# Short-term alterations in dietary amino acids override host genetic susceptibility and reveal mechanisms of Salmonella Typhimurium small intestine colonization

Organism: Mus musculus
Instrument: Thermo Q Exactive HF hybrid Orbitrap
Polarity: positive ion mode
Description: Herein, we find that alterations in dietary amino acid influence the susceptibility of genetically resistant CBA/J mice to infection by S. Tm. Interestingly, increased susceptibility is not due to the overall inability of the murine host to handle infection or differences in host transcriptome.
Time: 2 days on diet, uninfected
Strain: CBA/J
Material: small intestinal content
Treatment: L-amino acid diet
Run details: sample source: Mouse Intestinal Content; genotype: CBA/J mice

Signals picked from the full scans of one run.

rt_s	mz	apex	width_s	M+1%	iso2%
615	639.306	8.2e5	9	25	-
617	295.150	3.3e5	9	12	-
617	430.155	1.2e6	14	-	-
617	118.086	9.3e5	4	-	-
617	309.157	7.5e5	3	-	-
617	279.677	5.0e5	5	35	-
617	415.182	3.8e5	4	26	-
618	241.031	1.9e6	5	-	-
618	363.187	3.7e5	6	-	-
618	572.242	5.2e5	4	23	-
618	308.182	5.2e5	7	-	-
618	481.214	3.0e5	4	-	-
618	319.161	8.8e5	5	17	-
619	291.166	8.0e5	4	16	-
619	118.086	8.9e5	1	-	-
619	846.308	7.4e5	8	-	-
619	298.187	5.3e5	3	20	-
619	335.192	3.5e5	3	13	13
620	499.224	2.0e6	5	19	4
620	153.033	1.3e6	1	-	-
620	155.030	1.3e6	1	-	-
620	851.264	1.0e6	1	33	11
620	112.006	1.9e6	1	-	-
620	123.040	6.6e5	1	-	-
620	129.020	6.2e5	1	-	-
620	94.045	4.6e5	1	-	-
621	377.140	7.6e5	6	-	-
621	162.076	6.4e5	13	-	-
621	114.004	3.4e6	1	-	-
621	405.146	3.7e5	11	-	-
622	74.096	3.4e6	4	-	-
622	123.040	3.2e6	2	15	-
622	445.115	4.8e5	11	40	29
622	267.019	3.6e5	3	-	-
623	151.032	4.8e5	4	-	-
623	116.001	5.8e5	3	-	-
623	227.984	3.3e5	6	-	-
623	95.044	3.2e5	8	-	-
623	152.039	3.0e6	2	-	-
623	130.017	1.5e6	4	-	-
